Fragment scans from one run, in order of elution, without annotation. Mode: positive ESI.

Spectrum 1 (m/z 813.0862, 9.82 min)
MZ 117.092; I 1000
MZ 157.105; I 762
MZ 175.134; I 917
MZ 337.108; I 647
MZ 389.255; I 903
MZ 447.298; I 912
MZ 505.339; I 854
MZ 563.378; I 821
MZ 621.424; I 812
MZ 679.465; I 972

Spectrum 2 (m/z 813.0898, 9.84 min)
MZ 117.091; I 1000
MZ 157.104; I 539
MZ 175.134; I 536
MZ 186.127; I 454
MZ 389.255; I 695
MZ 447.297; I 776
MZ 505.338; I 787
MZ 563.377; I 696
MZ 621.420; I 615
MZ 679.465; I 440

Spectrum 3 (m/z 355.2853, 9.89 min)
MZ 354.412; I 220
MZ 355.236; I 54
MZ 355.284; I 1000
MZ 355.421; I 64

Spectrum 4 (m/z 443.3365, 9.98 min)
MZ 179.072; I 52
MZ 315.096; I 67
MZ 333.108; I 68
MZ 389.163; I 70
MZ 441.321; I 45
MZ 443.337; I 1000

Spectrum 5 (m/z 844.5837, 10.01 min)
MZ 117.092; I 71
MZ 175.134; I 51
MZ 337.106; I 63
MZ 447.294; I 74
MZ 505.343; I 54
MZ 563.375; I 39
MZ 621.421; I 73
MZ 679.462; I 57
MZ 795.548; I 42
MZ 844.591; I 1000

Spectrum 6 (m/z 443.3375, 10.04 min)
MZ 177.032; I 37
MZ 179.070; I 40
MZ 259.038; I 61
MZ 315.096; I 57
MZ 389.176; I 107
MZ 441.324; I 44
MZ 443.337; I 1000

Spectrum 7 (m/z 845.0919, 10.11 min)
MZ 117.091; I 42
MZ 389.253; I 58
MZ 447.295; I 47
MZ 505.336; I 69
MZ 563.381; I 64
MZ 621.423; I 50
MZ 737.504; I 37
MZ 795.544; I 29
MZ 843.587; I 69
MZ 845.091; I 1000

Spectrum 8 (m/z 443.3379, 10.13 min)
MZ 179.070; I 54
MZ 259.035; I 52
MZ 315.099; I 38
MZ 333.110; I 75
MZ 371.162; I 51
MZ 389.172; I 88
MZ 441.321; I 40
MZ 443.336; I 1000

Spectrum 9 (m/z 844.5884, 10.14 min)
MZ 117.091; I 59
MZ 175.132; I 37
MZ 337.107; I 39
MZ 389.255; I 32
MZ 447.295; I 55
MZ 505.337; I 61
MZ 563.377; I 36
MZ 621.421; I 53
MZ 679.469; I 59
MZ 844.590; I 1000

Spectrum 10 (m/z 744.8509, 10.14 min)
MZ 117.091; I 143
MZ 337.110; I 87
MZ 409.270; I 115
MZ 438.288; I 123
MZ 447.296; I 88
MZ 467.314; I 94
MZ 496.331; I 87
MZ 505.341; I 97
MZ 737.507; I 96
MZ 744.851; I 1000

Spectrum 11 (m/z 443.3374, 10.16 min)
MZ 179.072; I 65
MZ 259.037; I 67
MZ 315.098; I 60
MZ 371.161; I 36
MZ 389.176; I 120
MZ 443.338; I 1000

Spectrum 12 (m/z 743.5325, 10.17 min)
MZ 99.080; I 692
MZ 117.091; I 1000
MZ 380.252; I 704
MZ 389.255; I 692
MZ 409.267; I 660
MZ 467.315; I 704
MZ 505.342; I 701
MZ 525.357; I 879
MZ 563.376; I 668
MZ 679.461; I 778

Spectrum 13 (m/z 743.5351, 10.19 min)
MZ 117.092; I 1000
MZ 380.250; I 931
MZ 389.252; I 694
MZ 409.270; I 691
MZ 438.291; I 850
MZ 467.311; I 974
MZ 496.336; I 778
MZ 621.421; I 917
MZ 679.466; I 792
MZ 737.511; I 683

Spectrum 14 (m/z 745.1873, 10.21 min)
MZ 117.091; I 84
MZ 175.134; I 59
MZ 186.124; I 57
MZ 233.175; I 56
MZ 438.283; I 75
MZ 447.296; I 66
MZ 467.312; I 105
MZ 496.331; I 63
MZ 621.419; I 96
MZ 745.184; I 1000

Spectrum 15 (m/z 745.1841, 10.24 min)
MZ 117.091; I 75
MZ 380.251; I 96
MZ 409.269; I 87
MZ 438.294; I 86
MZ 447.295; I 89
MZ 467.311; I 107
MZ 496.335; I 79
MZ 621.423; I 70
MZ 679.460; I 94
MZ 745.186; I 1000

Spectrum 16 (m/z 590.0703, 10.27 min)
MZ 155.079; I 30
MZ 174.072; I 31
MZ 175.074; I 34
MZ 191.022; I 31
MZ 203.095; I 56
MZ 232.115; I 44
MZ 249.066; I 34
MZ 447.296; I 58
MZ 505.340; I 52
MZ 590.070; I 1000

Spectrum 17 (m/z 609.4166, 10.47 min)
MZ 174.074; I 46
MZ 203.095; I 41
MZ 389.253; I 53
MZ 447.292; I 66
MZ 448.298; I 35
MZ 467.317; I 32
MZ 496.335; I 33
MZ 505.336; I 60
MZ 563.379; I 51
MZ 609.417; I 1000

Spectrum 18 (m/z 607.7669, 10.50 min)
MZ 117.091; I 428
MZ 174.073; I 611
MZ 175.133; I 513
MZ 186.124; I 426
MZ 232.115; I 660
MZ 371.238; I 452
MZ 389.253; I 733
MZ 447.298; I 1000
MZ 505.338; I 715
MZ 563.380; I 784

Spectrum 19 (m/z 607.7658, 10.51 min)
MZ 117.092; I 600
MZ 175.137; I 544
MZ 203.094; I 583
MZ 380.248; I 671
MZ 389.254; I 1000
MZ 438.290; I 979
MZ 438.791; I 546
MZ 447.298; I 991
MZ 505.333; I 901
MZ 563.383; I 522

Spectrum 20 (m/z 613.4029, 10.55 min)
MZ 174.074; I 222
MZ 203.094; I 130
MZ 232.116; I 105
MZ 305.091; I 116
MZ 481.233; I 125
MZ 563.378; I 108
MZ 609.753; I 450
MZ 610.087; I 1000
MZ 610.422; I 592
MZ 610.759; I 272

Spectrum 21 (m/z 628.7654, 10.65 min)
MZ 174.072; I 52
MZ 380.243; I 56
MZ 438.286; I 49
MZ 447.299; I 91
MZ 496.332; I 73
MZ 505.334; I 56
MZ 506.337; I 55
MZ 563.376; I 102
MZ 621.419; I 97
MZ 628.764; I 1000

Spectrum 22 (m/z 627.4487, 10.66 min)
MZ 117.091; I 78
MZ 203.095; I 86
MZ 389.254; I 118
MZ 447.289; I 79
MZ 505.336; I 164
MZ 542.022; I 142
MZ 563.373; I 97
MZ 621.418; I 92
MZ 624.036; I 1000
MZ 625.037; I 176

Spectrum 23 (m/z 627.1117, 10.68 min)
MZ 313.202; I 73
MZ 380.250; I 77
MZ 389.251; I 98
MZ 447.295; I 168
MZ 505.337; I 110
MZ 542.017; I 79
MZ 563.374; I 98
MZ 621.419; I 119
MZ 624.035; I 1000
MZ 625.043; I 85

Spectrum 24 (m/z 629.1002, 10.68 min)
MZ 117.091; I 63
MZ 175.134; I 61
MZ 249.063; I 56
MZ 389.254; I 77
MZ 447.295; I 92
MZ 467.815; I 58
MZ 505.340; I 66
MZ 563.380; I 70
MZ 621.415; I 60
MZ 629.098; I 1000

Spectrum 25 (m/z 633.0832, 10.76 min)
MZ 174.072; I 309
MZ 203.093; I 161
MZ 209.031; I 188
MZ 232.117; I 171
MZ 365.146; I 157
MZ 447.294; I 179
MZ 621.420; I 211
MZ 629.434; I 1000
MZ 629.768; I 845
MZ 630.106; I 475

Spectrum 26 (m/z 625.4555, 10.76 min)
MZ 477.992; I 39
MZ 540.009; I 122
MZ 558.019; I 39
MZ 622.032; I 1000
MZ 623.035; I 239

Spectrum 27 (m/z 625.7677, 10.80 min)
MZ 475.996; I 40
MZ 477.993; I 63
MZ 540.008; I 138
MZ 541.011; I 69
MZ 558.021; I 42
MZ 622.032; I 832
MZ 623.035; I 1000
MZ 624.036; I 182

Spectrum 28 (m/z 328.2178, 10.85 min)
MZ 116.972; I 577
MZ 210.884; I 328
MZ 215.890; I 333
MZ 228.896; I 418
MZ 233.901; I 1000
MZ 235.895; I 455
MZ 238.880; I 641
MZ 251.912; I 465
MZ 256.891; I 352
MZ 261.896; I 710

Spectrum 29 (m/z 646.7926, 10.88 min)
MZ 117.092; I 255
MZ 175.132; I 137
MZ 337.109; I 1000
MZ 351.225; I 220
MZ 409.269; I 159
MZ 447.299; I 230
MZ 467.310; I 130
MZ 505.341; I 184
MZ 563.386; I 137
MZ 621.418; I 247

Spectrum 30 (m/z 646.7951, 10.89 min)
MZ 117.092; I 276
MZ 174.071; I 188
MZ 337.107; I 1000
MZ 389.253; I 225
MZ 438.288; I 265
MZ 447.293; I 367
MZ 467.312; I 216
MZ 505.335; I 239
MZ 563.373; I 268
MZ 621.425; I 273

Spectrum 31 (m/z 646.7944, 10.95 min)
MZ 337.106; I 1000
MZ 380.248; I 466
MZ 389.253; I 867
MZ 409.270; I 646
MZ 438.288; I 671
MZ 447.296; I 921
MZ 467.313; I 501
MZ 505.337; I 830
MZ 563.379; I 525
MZ 621.421; I 731

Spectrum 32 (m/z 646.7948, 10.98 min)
MZ 117.091; I 445
MZ 337.105; I 890
MZ 380.248; I 495
MZ 389.253; I 681
MZ 409.267; I 656
MZ 438.291; I 563
MZ 447.294; I 1000
MZ 505.337; I 677
MZ 563.378; I 590
MZ 621.421; I 753

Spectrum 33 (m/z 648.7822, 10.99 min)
MZ 117.092; I 118
MZ 337.106; I 397
MZ 409.269; I 120
MZ 438.291; I 109
MZ 447.294; I 175
MZ 467.313; I 130
MZ 505.339; I 114
MZ 563.375; I 121
MZ 621.418; I 137
MZ 648.780; I 1000

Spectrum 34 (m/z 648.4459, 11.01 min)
MZ 117.091; I 62
MZ 337.106; I 195
MZ 389.253; I 106
MZ 409.269; I 63
MZ 438.291; I 69
MZ 447.292; I 125
MZ 505.339; I 86
MZ 563.379; I 78
MZ 621.422; I 79
MZ 648.446; I 1000

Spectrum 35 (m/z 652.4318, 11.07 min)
MZ 174.076; I 104
MZ 203.094; I 76
MZ 249.062; I 87
MZ 337.107; I 1000
MZ 338.108; I 182
MZ 505.335; I 75
MZ 563.383; I 82
MZ 648.782; I 428
MZ 649.114; I 441
MZ 649.450; I 202

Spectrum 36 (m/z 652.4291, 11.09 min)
MZ 174.073; I 55
MZ 232.113; I 70
MZ 337.106; I 1000
MZ 338.110; I 197
MZ 365.145; I 53
MZ 597.319; I 56
MZ 621.420; I 66
MZ 648.783; I 339
MZ 649.113; I 305
MZ 649.452; I 183

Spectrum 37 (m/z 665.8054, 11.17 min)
MZ 117.093; I 846
MZ 389.253; I 695
MZ 409.269; I 549
MZ 438.289; I 553
MZ 447.294; I 1000
MZ 467.311; I 692
MZ 496.337; I 488
MZ 505.339; I 965
MZ 563.378; I 799
MZ 621.421; I 836

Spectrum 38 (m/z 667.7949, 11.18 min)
MZ 117.091; I 99
MZ 175.135; I 76
MZ 389.252; I 76
MZ 438.288; I 76
MZ 447.291; I 141
MZ 496.334; I 77
MZ 505.331; I 89
MZ 563.375; I 79
MZ 621.424; I 112
MZ 667.795; I 1000

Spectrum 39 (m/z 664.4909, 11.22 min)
MZ 117.091; I 642
MZ 233.175; I 489
MZ 389.254; I 625
MZ 409.269; I 754
MZ 438.286; I 510
MZ 438.797; I 455
MZ 447.295; I 896
MZ 505.336; I 1000
MZ 563.378; I 701
MZ 621.421; I 969

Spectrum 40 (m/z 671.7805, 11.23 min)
MZ 174.072; I 119
MZ 203.095; I 86
MZ 209.033; I 81
MZ 247.051; I 82
MZ 621.425; I 85
MZ 667.795; I 182
MZ 668.128; I 1000
MZ 668.463; I 863
MZ 668.797; I 402
MZ 669.134; I 101

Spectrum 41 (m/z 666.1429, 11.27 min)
MZ 117.092; I 793
MZ 380.249; I 625
MZ 389.253; I 682
MZ 409.270; I 603
MZ 438.289; I 723
MZ 447.296; I 1000
MZ 467.312; I 500
MZ 505.335; I 691
MZ 563.377; I 759
MZ 621.420; I 661

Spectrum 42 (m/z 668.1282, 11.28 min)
MZ 380.249; I 108
MZ 389.252; I 133
MZ 409.269; I 102
MZ 438.292; I 127
MZ 447.294; I 171
MZ 467.312; I 102
MZ 505.337; I 162
MZ 563.378; I 131
MZ 621.419; I 130
MZ 668.129; I 1000

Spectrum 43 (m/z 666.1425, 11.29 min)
MZ 117.091; I 493
MZ 380.249; I 494
MZ 389.252; I 663
MZ 409.270; I 602
MZ 438.291; I 523
MZ 447.296; I 1000
MZ 467.313; I 583
MZ 505.339; I 656
MZ 563.376; I 463
MZ 621.420; I 783

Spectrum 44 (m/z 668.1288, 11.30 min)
MZ 389.253; I 106
MZ 409.269; I 110
MZ 438.290; I 131
MZ 447.296; I 123
MZ 467.309; I 108
MZ 496.333; I 114
MZ 505.336; I 120
MZ 563.378; I 123
MZ 621.419; I 129
MZ 668.128; I 1000

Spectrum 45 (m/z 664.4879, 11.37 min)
MZ 117.091; I 589
MZ 175.132; I 491
MZ 389.253; I 770
MZ 409.266; I 567
MZ 438.290; I 566
MZ 447.294; I 939
MZ 467.312; I 737
MZ 505.334; I 789
MZ 563.383; I 505
MZ 621.421; I 1000

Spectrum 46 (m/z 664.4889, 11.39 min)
MZ 117.091; I 794
MZ 389.254; I 616
MZ 409.275; I 620
MZ 438.293; I 705
MZ 447.292; I 1000
MZ 467.311; I 505
MZ 496.334; I 531
MZ 505.333; I 558
MZ 563.376; I 563
MZ 621.424; I 933

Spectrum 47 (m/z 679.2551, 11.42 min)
MZ 337.106; I 492
MZ 338.110; I 63
MZ 365.139; I 1000
MZ 366.142; I 224
MZ 409.265; I 35
MZ 447.294; I 53
MZ 467.312; I 35
MZ 676.800; I 34
MZ 677.124; I 32
MZ 677.454; I 55

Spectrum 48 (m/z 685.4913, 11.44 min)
MZ 117.090; I 620
MZ 175.135; I 568
MZ 380.247; I 627
MZ 389.253; I 1000
MZ 438.286; I 617
MZ 447.294; I 963
MZ 467.316; I 789
MZ 505.333; I 716
MZ 621.420; I 713
MZ 679.467; I 826

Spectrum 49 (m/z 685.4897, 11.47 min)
MZ 117.091; I 833
MZ 380.250; I 503
MZ 389.253; I 652
MZ 409.270; I 643
MZ 438.289; I 530
MZ 447.295; I 1000
MZ 505.336; I 841
MZ 563.377; I 542
MZ 621.422; I 772
MZ 679.469; I 546

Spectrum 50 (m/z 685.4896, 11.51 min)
MZ 117.091; I 599
MZ 380.249; I 586
MZ 409.270; I 572
MZ 438.289; I 667
MZ 447.295; I 1000
MZ 467.313; I 957
MZ 505.338; I 882
MZ 563.376; I 618
MZ 621.423; I 578
MZ 679.459; I 777

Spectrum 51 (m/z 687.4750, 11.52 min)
MZ 380.247; I 162
MZ 389.253; I 142
MZ 409.267; I 140
MZ 447.297; I 148
MZ 496.338; I 119
MZ 505.339; I 130
MZ 563.380; I 117
MZ 621.425; I 144
MZ 679.464; I 165
MZ 687.475; I 1000

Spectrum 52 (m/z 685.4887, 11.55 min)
MZ 117.090; I 738
MZ 389.253; I 767
MZ 409.268; I 742
MZ 438.290; I 776
MZ 447.294; I 1000
MZ 467.310; I 680
MZ 505.337; I 798
MZ 563.380; I 577
MZ 621.417; I 685
MZ 679.459; I 785

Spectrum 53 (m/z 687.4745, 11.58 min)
MZ 389.253; I 118
MZ 409.268; I 119
MZ 438.290; I 153
MZ 447.297; I 165
MZ 467.311; I 109
MZ 496.333; I 96
MZ 505.334; I 132
MZ 621.422; I 119
MZ 679.462; I 108
MZ 687.475; I 1000

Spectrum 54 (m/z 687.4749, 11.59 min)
MZ 117.091; I 109
MZ 389.250; I 125
MZ 409.268; I 117
MZ 438.287; I 114
MZ 447.295; I 149
MZ 467.310; I 112
MZ 496.330; I 115
MZ 621.421; I 116
MZ 679.460; I 114
MZ 687.476; I 1000

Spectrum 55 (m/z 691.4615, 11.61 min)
MZ 174.075; I 119
MZ 203.097; I 127
MZ 232.115; I 138
MZ 365.148; I 167
MZ 563.380; I 118
MZ 679.466; I 148
MZ 687.476; I 146
MZ 687.811; I 1000
MZ 688.144; I 651
MZ 688.478; I 323

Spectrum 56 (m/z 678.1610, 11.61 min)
MZ 117.092; I 155
MZ 175.133; I 84
MZ 337.107; I 512
MZ 365.138; I 1000
MZ 366.141; I 182
MZ 389.256; I 80
MZ 409.269; I 75
MZ 438.294; I 115
MZ 447.295; I 81
MZ 505.336; I 79

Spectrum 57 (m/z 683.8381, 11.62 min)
MZ 117.092; I 739
MZ 389.254; I 917
MZ 409.268; I 779
MZ 438.292; I 706
MZ 447.294; I 1000
MZ 467.312; I 767
MZ 505.337; I 945
MZ 563.382; I 789
MZ 621.421; I 938
MZ 679.467; I 717

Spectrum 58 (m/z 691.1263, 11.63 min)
MZ 117.092; I 58
MZ 232.113; I 60
MZ 305.090; I 53
MZ 679.462; I 66
MZ 687.144; I 191
MZ 687.475; I 1000
MZ 687.812; I 843
MZ 688.146; I 427
MZ 688.477; I 153
MZ 688.824; I 57

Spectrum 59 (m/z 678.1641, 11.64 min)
MZ 117.092; I 68
MZ 337.105; I 584
MZ 338.111; I 83
MZ 365.138; I 1000
MZ 366.142; I 265
MZ 380.245; I 79
MZ 409.268; I 80
MZ 438.293; I 123
MZ 447.293; I 113
MZ 467.315; I 91

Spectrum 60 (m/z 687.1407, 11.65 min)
MZ 389.254; I 75
MZ 409.271; I 73
MZ 438.294; I 85
MZ 447.295; I 88
MZ 467.312; I 61
MZ 505.336; I 82
MZ 563.382; I 72
MZ 621.421; I 75
MZ 679.466; I 102
MZ 687.141; I 1000

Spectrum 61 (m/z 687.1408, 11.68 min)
MZ 117.091; I 63
MZ 438.287; I 84
MZ 447.294; I 101
MZ 467.307; I 61
MZ 496.332; I 59
MZ 505.336; I 66
MZ 563.380; I 90
MZ 621.420; I 76
MZ 679.462; I 89
MZ 687.142; I 1000

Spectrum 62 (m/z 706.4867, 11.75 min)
MZ 365.137; I 1000
MZ 366.142; I 204
MZ 389.252; I 63
MZ 409.267; I 84
MZ 438.287; I 89
MZ 447.295; I 65
MZ 467.318; I 97
MZ 505.335; I 84
MZ 679.464; I 76
MZ 706.487; I 655

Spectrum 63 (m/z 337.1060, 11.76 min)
MZ 115.966; I 49
MZ 335.183; I 126
MZ 337.105; I 1000

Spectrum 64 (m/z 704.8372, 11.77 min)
MZ 365.138; I 1000
MZ 366.142; I 170
MZ 389.255; I 121
MZ 409.771; I 106
MZ 467.309; I 152
MZ 496.331; I 131
MZ 505.337; I 151
MZ 554.374; I 107
MZ 563.382; I 142
MZ 621.422; I 127

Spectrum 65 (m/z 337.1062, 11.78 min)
MZ 133.975; I 46
MZ 174.993; I 46
MZ 335.186; I 207
MZ 337.105; I 1000

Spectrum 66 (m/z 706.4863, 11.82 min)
MZ 117.091; I 79
MZ 365.137; I 456
MZ 366.139; I 121
MZ 380.245; I 88
MZ 409.269; I 99
MZ 438.291; I 105
MZ 447.294; I 90
MZ 467.311; I 117
MZ 563.377; I 83
MZ 706.488; I 1000

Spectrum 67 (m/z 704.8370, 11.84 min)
MZ 117.092; I 229
MZ 365.138; I 1000
MZ 380.249; I 235
MZ 447.294; I 359
MZ 467.311; I 270
MZ 496.333; I 361
MZ 505.339; I 339
MZ 563.380; I 286
MZ 621.421; I 245
MZ 679.461; I 302

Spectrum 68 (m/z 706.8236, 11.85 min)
MZ 365.137; I 406
MZ 380.254; I 91
MZ 409.267; I 99
MZ 438.293; I 109
MZ 467.309; I 107
MZ 505.333; I 98
MZ 525.352; I 87
MZ 621.420; I 95
MZ 679.461; I 113
MZ 706.823; I 1000

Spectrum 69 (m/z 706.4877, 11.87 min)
MZ 365.136; I 280
MZ 389.252; I 66
MZ 409.265; I 66
MZ 438.291; I 105
MZ 447.293; I 83
MZ 467.312; I 89
MZ 496.331; I 68
MZ 505.333; I 73
MZ 679.459; I 74
MZ 706.487; I 1000

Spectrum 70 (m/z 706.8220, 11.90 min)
MZ 365.136; I 413
MZ 380.249; I 103
MZ 409.269; I 131
MZ 438.293; I 138
MZ 467.314; I 124
MZ 467.814; I 101
MZ 563.378; I 95
MZ 621.419; I 109
MZ 679.462; I 102
MZ 706.822; I 1000

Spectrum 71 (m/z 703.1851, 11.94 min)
MZ 365.135; I 1000
MZ 380.245; I 630
MZ 389.249; I 625
MZ 438.288; I 904
MZ 447.296; I 952
MZ 467.311; I 769
MZ 496.333; I 687
MZ 505.335; I 764
MZ 563.378; I 651
MZ 679.460; I 765

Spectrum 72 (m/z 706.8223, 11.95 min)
MZ 365.139; I 338
MZ 409.269; I 106
MZ 438.288; I 105
MZ 447.295; I 133
MZ 467.310; I 118
MZ 496.332; I 85
MZ 505.335; I 81
MZ 563.378; I 97
MZ 679.461; I 96
MZ 706.821; I 1000

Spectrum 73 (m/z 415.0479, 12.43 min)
MZ 105.033; I 264
MZ 149.059; I 1000
MZ 150.064; I 117
MZ 150.983; I 110
MZ 168.994; I 59
MZ 195.010; I 83
MZ 212.983; I 89
MZ 230.994; I 64
MZ 239.000; I 140
MZ 283.026; I 203

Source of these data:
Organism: Homo sapiens
Mass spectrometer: maXis
Study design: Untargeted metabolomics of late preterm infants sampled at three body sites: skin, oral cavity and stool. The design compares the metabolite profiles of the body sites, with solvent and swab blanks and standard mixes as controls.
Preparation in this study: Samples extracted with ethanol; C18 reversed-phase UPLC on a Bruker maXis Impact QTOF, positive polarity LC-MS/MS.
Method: C18 RP-UPLC maXis Impact positive mode
Clinical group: healthy late preterm infant
Material: oral cavity swab
